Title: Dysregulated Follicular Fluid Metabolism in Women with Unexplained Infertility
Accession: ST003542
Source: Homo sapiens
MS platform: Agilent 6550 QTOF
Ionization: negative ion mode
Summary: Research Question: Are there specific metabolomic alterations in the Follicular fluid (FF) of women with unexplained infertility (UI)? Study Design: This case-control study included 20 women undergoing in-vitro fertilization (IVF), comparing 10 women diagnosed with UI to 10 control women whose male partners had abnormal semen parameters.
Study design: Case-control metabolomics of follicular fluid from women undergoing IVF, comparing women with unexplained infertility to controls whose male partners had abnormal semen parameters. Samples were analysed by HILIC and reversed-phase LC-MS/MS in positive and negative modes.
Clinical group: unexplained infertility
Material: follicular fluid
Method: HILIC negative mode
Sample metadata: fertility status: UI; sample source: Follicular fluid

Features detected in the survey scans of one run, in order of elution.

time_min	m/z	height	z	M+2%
3.90	689.0177	1.4e3	-	-
3.90	987.0239	1.1e3	-	-
3.90	116.9258	1.1e3	-	-
3.90	705.0075	1.0e3	-	-
3.90	402.1257	9.6e2	-	-
3.90	649.0019	9.3e2	-	-
3.94	747.0051	1.5e3	-	-
3.94	423.0853	1.3e3	-	-
3.94	799.0181	1.1e3	-	-
3.94	221.8378	1.0e3	-	-
3.94	653.0066	9.9e2	-	-
3.94	430.1338	9.0e2	-	-
3.94	768.5415	8.4e2	-	-
3.94	832.0225	8.0e2	-	-
3.96	627.0125	9.0e2	-	-
3.96	362.1319	8.7e2	-	-
3.96	257.8140	8.7e2	-	-
3.96	581.0043	8.1e2	-	-
3.96	826.0117	8.0e2	-	-
3.99	817.0182	1.5e3	-	-
3.99	317.0884	1.4e3	-	-
4.05	847.0164	1.4e3	-	-
4.05	795.5406	1.3e3	-	-
4.05	397.1596	1.3e3	-	-
4.05	255.8172	1.0e3	-	-
4.05	778.0205	9.8e2	-	-
4.05	196.0075	9.4e2	-	-
4.05	840.0287	8.7e2	-	-
4.05	954.0292	8.6e2	-	-
4.05	615.0061	8.3e2	-	-
4.08	486.2182	1.4e3	-	-
4.08	923.0245	1.4e3	-	-
4.08	939.0198	1.3e3	-	-
4.08	809.0119	1.2e3	-	-
4.08	310.1704	9.4e2	-	-
4.14	421.2202	1.2e3	-	-
4.15	489.2675	1.1e3	-	-
4.15	599.0059	9.7e2	-	-
4.15	712.0190	8.6e2	-	-
4.15	591.0092	8.6e2	-	-
4.20	797.0143	1.3e3	-	-
4.20	963.5452	1.2e3	-	-
4.20	627.0067	1.0e3	-	-
4.20	980.0251	9.7e2	-	-
4.20	965.5481	8.7e2	-	-
4.25	879.5703	1.3e3	-	-
4.25	866.0352	9.5e2	-	-
4.30	807.5991	1.5e3	-	-
4.30	681.0093	1.3e3	-	-
4.30	667.0240	1.2e3	-	-
4.30	844.0342	9.5e2	-	-
4.35	803.0186	1.3e3	-	-
4.35	974.0320	1.3e3	-	-
4.35	242.9836	1.1e3	-	-
4.35	603.0080	1.0e3	-	-
4.43	804.5623	1.4e3	-	-
4.43	683.0120	1.3e3	-	-
4.43	623.0044	1.2e3	-	-
4.43	595.0058	1.1e3	-	-
4.43	573.0114	1.0e3	-	-
4.43	678.0178	9.7e2	-	-
4.43	559.0045	9.0e2	-	-
4.53	854.5749	1.3e3	-	-
4.53	854.0220	9.8e2	-	-
4.61	776.0300	1.3e3	-	-
4.61	926.0317	1.2e3	-	-
4.61	171.0145	1.1e3	-	-
4.61	792.0224	1.0e3	-	-
4.61	571.0063	1.0e3	-	-
4.70	707.0237	1.4e3	-	-
4.78	990.0306	1.5e3	-	-
4.78	631.0033	1.5e3	-	-
4.78	952.0389	1.4e3	-	-
4.78	619.0096	1.3e3	-	-
4.78	667.0162	1.3e3	-	-
4.78	136.8596	1.0e3	-	-
4.83	966.0424	1.5e3	-	-
4.83	770.0273	1.4e3	-	-
4.83	960.0315	1.3e3	-	-
4.83	649.0036	1.3e3	-	-
4.86	840.0347	1.5e3	-	-
4.86	994.0355	1.5e3	-	-
4.86	727.0114	1.4e3	-	-
4.86	872.0365	1.4e3	-	-
4.86	988.0446	1.4e3	-	-
4.86	691.0171	1.4e3	-	-
4.86	834.0295	1.3e3	-	-
4.86	291.0965	1.2e3	-	-
4.86	660.0209	1.2e3	-	-
4.90	916.0356	1.5e3	-	-
4.90	920.0331	1.4e3	-	-
4.90	940.0279	1.4e3	-	-
4.90	866.0326	1.4e3	-	-
4.90	898.0357	1.4e3	-	-
4.90	806.0261	1.4e3	-	-
4.90	661.0117	1.3e3	-	-
4.90	788.0310	1.3e3	-	-
4.90	421.1487	1.3e3	-	-
4.90	599.0078	1.2e3	-	-
4.90	670.0122	9.5e2	-	-
4.90	485.0018	9.2e2	-	-
4.92	711.0176	1.5e3	-	-
4.92	689.0116	1.4e3	-	-
4.92	986.0476	1.4e3	-	-
4.92	810.0337	1.4e3	-	-
4.92	876.0330	1.4e3	-	-
4.92	768.0287	1.4e3	-	-
4.92	736.0178	1.3e3	-	-
4.92	726.0250	1.3e3	-	-
4.92	585.0064	1.2e3	-	-
4.92	625.0079	1.2e3	-	-
4.92	621.0104	1.2e3	-	-
4.92	860.5807	1.1e3	-	-
4.92	515.0021	9.8e2	-	-
4.97	858.0421	1.4e3	-	-
4.97	645.0128	1.4e3	-	-
4.97	748.0262	1.4e3	-	-
4.97	798.0321	1.4e3	-	-
4.97	651.0105	1.4e3	-	-
4.97	126.9018	1.2e3	-	-
4.97	535.0043	9.3e2	-	-
4.98	950.0420	1.5e3	-	-
4.98	708.0251	1.4e3	-	-
4.98	924.0388	1.4e3	-	-
4.98	804.0289	1.4e3	-	-
4.98	766.0262	1.4e3	-	-
4.98	653.0161	1.4e3	-	-
4.98	643.0098	1.3e3	-	-
4.98	740.0209	1.3e3	-	-
4.98	591.0082	1.0e3	-	-
5.00	683.0223	1.6e3	-	-
5.00	792.0289	1.5e3	-	-
5.00	892.0305	1.5e3	-	-
5.00	754.0287	1.4e3	-	-
5.00	613.0089	1.3e3	-	-
5.00	742.0320	1.3e3	-	-
5.00	503.0013	9.3e2	-	-
5.02	796.0283	1.5e3	-	-
5.02	724.0217	1.5e3	-	-
5.02	816.0308	1.5e3	-	-
5.02	896.0367	1.5e3	-	-
5.02	675.0094	1.5e3	-	-
5.02	934.0405	1.5e3	-	-
5.02	926.0436	1.5e3	-	-
5.02	960.0456	1.4e3	-	-
5.02	722.0243	1.4e3	-	-
5.02	631.0131	1.3e3	-	-
5.02	629.0100	1.2e3	-	-
5.02	690.0194	1.2e3	-	-
5.02	664.0186	1.1e3	-	-
5.02	499.0019	9.4e2	-	-
5.03	758.0264	1.6e3	-	-
5.03	864.0367	1.6e3	-	-
5.03	778.0295	1.5e3	-	-
5.03	665.0182	1.5e3	-	-
5.03	990.0482	1.5e3	-	-
5.03	832.0341	1.4e3	-	-
5.03	916.0438	1.4e3	-	-
5.03	942.0398	1.4e3	-	-
5.03	862.0390	1.3e3	-	-
5.03	619.0161	1.3e3	-	-
5.03	720.0244	1.2e3	-	-
5.03	666.0316	1.1e3	-	-
5.03	730.0245	1.1e3	-	-
5.03	804.5508	9.5e2	-	-
5.03	646.0234	9.3e2	-	-
5.03	743.5266	7.4e2	-	-
5.08	948.0432	1.6e3	-	-
5.08	874.0403	1.5e3	-	-
5.08	992.0456	1.5e3	-	-
5.08	906.0385	1.4e3	-	-
5.08	655.0175	1.4e3	-	-
5.08	605.0132	1.4e3	-	-
5.08	910.0381	1.4e3	-	-
5.08	800.0321	1.4e3	-	-
5.08	517.0538	1.4e3	-	-
5.08	760.0226	1.4e3	-	-
5.08	920.0450	1.3e3	-	-
5.08	587.0145	1.3e3	-	-
5.08	744.0301	1.2e3	-	-
5.08	611.0104	1.2e3	-	-
5.08	158.8436	1.2e3	-	-
5.08	569.0095	1.1e3	-	-
5.08	686.0222	1.1e3	-	-
5.08	672.0236	1.0e3	-	-
5.08	537.0107	9.9e2	-	-
5.10	868.0393	1.5e3	-	-
5.10	685.0177	1.5e3	-	-
5.10	850.0354	1.5e3	-	-
5.10	882.0427	1.5e3	-	-
5.10	794.0309	1.5e3	-	-
5.10	830.0337	1.5e3	-	-
5.10	922.0408	1.4e3	-	-
5.10	665.0270	1.3e3	-	-
5.10	641.0132	1.3e3	-	-
5.10	617.0137	1.3e3	-	-
5.10	577.0106	1.2e3	-	-
5.10	221.8377	1.0e3	-	-
5.10	827.5449	9.1e2	2	-
5.11	902.0386	1.6e3	-	-
5.11	904.0364	1.6e3	-	-
5.11	697.0173	1.5e3	-	-
5.11	928.0403	1.5e3	-	-
5.11	639.0142	1.5e3	-	-
5.11	782.0295	1.4e3	-	-
5.11	884.0372	1.4e3	-	-
5.11	742.0214	1.4e3	-	-
5.11	678.0240	1.3e3	-	-
5.11	718.0262	1.3e3	-	-
5.11	936.0379	1.3e3	-	-
5.11	892.0409	1.3e3	-	-
5.11	702.0216	1.2e3	-	-
5.11	607.0109	1.2e3	-	-
5.11	571.0138	1.2e3	-	-
5.11	698.0208	1.2e3	-	-
5.11	593.0072	1.1e3	-	-
5.11	193.0498	1.1e3	-	-
5.11	668.0242	1.1e3	-	-
5.11	608.0156	1.0e3	-	-
5.11	549.0013	1.0e3	-	-
5.16	824.0356	1.5e3	-	-
5.16	978.0398	1.5e3	-	-
5.16	900.0372	1.5e3	-	-
5.16	886.0355	1.4e3	-	-
5.16	836.0401	1.4e3	-	-
5.16	932.0423	1.4e3	-	-
5.16	844.0379	1.4e3	-	-
5.16	704.0202	1.4e3	-	-
5.16	964.0434	1.4e3	-	-
5.16	607.0187	1.3e3	-	-
5.16	696.0249	1.3e3	-	-
5.16	746.0305	1.3e3	-	-
5.16	712.0229	1.3e3	-	-
5.16	543.0053	1.2e3	-	-
5.16	680.0222	1.2e3	-	-
5.16	618.0145	1.1e3	-	-
5.16	527.0057	9.0e2	-	-
5.17	972.0436	1.6e3	-	-
5.17	940.0442	1.5e3	-	-
5.17	637.0190	1.5e3	-	-
5.17	661.0184	1.4e3	-	-
5.17	998.0487	1.4e3	-	-
5.17	688.0265	1.4e3	-	-
5.17	623.0148	1.3e3	-	-
5.17	603.0213	1.3e3	-	-
5.17	591.0149	1.2e3	-	-
5.17	573.0081	1.2e3	-	-
5.17	513.0062	1.2e3	-	-
5.17	676.0235	1.1e3	-	-
5.19	711.0281	1.5e3	-	-
5.19	984.0440	1.5e3	-	-
5.19	860.0312	1.5e3	-	-
5.19	627.0176	1.4e3	-	-
5.19	710.0268	1.3e3	-	-
5.19	649.0201	1.3e3	-	-
5.19	613.0130	1.3e3	-	-
5.19	603.0151	1.3e3	-	-
5.19	736.0302	1.3e3	-	-
5.19	563.0122	1.3e3	-	-
5.19	648.0184	1.0e3	-	-
5.23	773.0315	1.5e3	-	-
5.23	669.0175	1.5e3	-	-
5.23	701.0283	1.5e3	-	-
5.23	838.0325	1.5e3	-	-
5.23	825.0327	1.5e3	-	-
5.23	631.0163	1.4e3	-	-
5.23	643.0201	1.4e3	-	-
5.23	756.0274	1.3e3	-	-
5.23	635.0203	1.3e3	-	-
5.23	826.0381	1.3e3	-	-
5.23	748.0354	1.2e3	-	-
5.23	744.0238	1.2e3	-	-
5.23	712.0274	1.2e3	-	-
5.23	531.0017	1.2e3	-	-
5.23	583.0118	1.1e3	-	-
5.23	642.0231	9.9e2	-	-
5.23	634.0156	9.9e2	-	-
5.23	511.0002	9.8e2	-	-
5.27	743.0221	1.6e3	-	-
5.27	846.0313	1.5e3	-	-
5.27	693.0216	1.5e3	-	-
5.27	770.0346	1.4e3	-	-
5.27	609.0146	1.4e3	-	-
5.27	643.0123	1.4e3	-	-
5.27	790.0305	1.4e3	-	-
5.27	679.0207	1.4e3	-	-
5.27	663.0228	1.3e3	-	-
5.27	684.0252	1.3e3	-	-
5.27	728.0260	1.2e3	-	-
5.27	621.0160	1.2e3	-	-
5.27	585.0153	1.1e3	-	-
5.27	632.0172	1.1e3	-	-
5.27	652.0151	1.1e3	-	-
5.27	555.0079	1.1e3	-	-
5.27	624.0160	9.6e2	-	-
5.27	497.0042	8.4e2	-	-
5.29	647.0173	1.6e3	-	-
5.29	890.0349	1.5e3	-	-
5.29	784.0315	1.3e3	-	-
5.29	589.0094	1.3e3	-	-
5.29	732.0266	1.3e3	-	-
5.29	529.0060	1.2e3	-	-
5.29	880.0374	1.2e3	-	-
5.29	575.0121	1.2e3	-	-
5.29	662.0210	1.2e3	-	-
5.29	500.3046	1.2e3	-	-
5.29	706.0254	1.1e3	-	-
5.29	650.0188	1.1e3	-	-
5.29	664.0288	1.0e3	-	-
5.29	505.0019	9.8e2	-	-
5.29	523.0121	9.7e2	-	-
5.29	537.0128	9.6e2	-	-
5.29	171.0145	9.1e2	-	-
5.33	818.0373	1.4e3	-	-
5.33	694.0245	1.4e3	-	-
5.33	673.0248	1.4e3	-	-
5.33	714.0269	1.3e3	-	-
5.33	764.0274	1.2e3	-	-
5.33	601.0102	1.2e3	-	-
5.33	730.0367	1.2e3	-	-
5.33	666.0259	1.2e3	-	-
5.33	547.0067	1.0e3	-	-
5.37	659.0180	1.6e3	-	-
5.37	667.0242	1.6e3	-	-
5.37	633.0170	1.4e3	-	-
5.37	653.0181	1.3e3	-	-
5.37	860.0456	1.3e3	-	-
5.37	792.0373	1.3e3	-	-
5.37	672.0220	1.2e3	-	-
5.37	724.0312	1.2e3	-	-
5.37	557.0126	1.1e3	-	-
5.37	744.0343	1.1e3	-	-
5.37	581.0122	1.1e3	-	-
5.37	656.0209	1.0e3	-	-
5.37	535.0140	1.0e3	-	-
5.37	507.0086	1.0e3	-	-
5.42	597.0144	1.4e3	-	-
5.42	717.0315	1.3e3	-	-
5.42	700.0326	1.3e3	-	-
5.42	599.0156	1.3e3	-	-
5.42	734.0251	1.2e3	-	-
5.42	673.4723	1.1e3	-	-
5.42	561.0076	1.0e3	-	-
5.42	650.0292	1.0e3	-	-
5.42	413.1057	9.8e2	-	-
5.42	491.0084	8.9e2	-	-
5.42	638.0289	8.8e2	-	-
5.47	842.0473	1.5e3	-	-
5.47	692.0234	1.4e3	-	-
5.47	670.0234	1.3e3	-	-
5.47	748.0265	1.1e3	-	-
5.47	846.0397	1.1e3	-	-
5.47	579.0150	1.1e3	-	-
5.47	541.0110	1.0e3	-	-
5.47	565.0169	1.0e3	-	-
5.47	654.0235	9.1e2	-	-
5.47	481.0006	8.7e2	-	-
5.47	515.0038	8.6e2	-	-
5.51	697.0249	1.4e3	-	-
5.51	657.0215	1.4e3	-	-
5.51	198.8042	1.4e3	-	-
5.51	716.0291	1.3e3	-	-
5.51	617.0216	1.3e3	-	-
5.51	677.0283	1.3e3	-	-
5.51	892.0467	1.2e3	-	-
5.51	486.2208	1.1e3	-	-
5.51	890.0428	1.1e3	-	-
5.51	495.0094	1.0e3	-	-
5.51	521.0141	1.0e3	-	-
5.51	505.0095	9.2e2	-	-
5.55	527.0184	1.1e3	-	-
5.55	555.0164	1.1e3	-	-
5.55	470.2739	1.0e3	-	-
5.55	525.0116	1.0e3	-	-
5.55	553.0134	9.5e2	-	-
5.57	196.8077	1.3e3	-	-
5.57	787.0300	1.1e3	-	-
5.57	545.0093	1.1e3	-	-
5.57	543.0129	1.0e3	-	-
5.57	539.0129	9.7e2	-	-
5.57	187.0384	9.7e2	-	-
5.57	770.0405	9.5e2	-	-
5.57	634.0134	9.3e2	-	-
5.62	221.8386	1.5e3	-	-
5.62	177.0373	1.3e3	-	-
5.64	639.0247	1.2e3	-	-
5.64	666.0346	9.5e2	-	-
5.64	282.0344	8.8e2	-	-
5.64	335.9242	7.8e2	-	-
5.65	255.8171	1.4e3	-	-
5.65	583.0198	1.1e3	-	-
5.65	820.0380	1.0e3	-	-
5.65	625.0106	9.8e2	-	-
5.65	696.0211	9.4e2	-	-
5.65	722.0258	9.1e2	-	-
5.67	730.0248	1.1e3	-	-
5.67	820.0313	1.1e3	-	-
5.72	769.0256	1.2e3	1	-
5.72	849.0188	1.1e3	-	-
5.72	569.0195	1.0e3	-	-
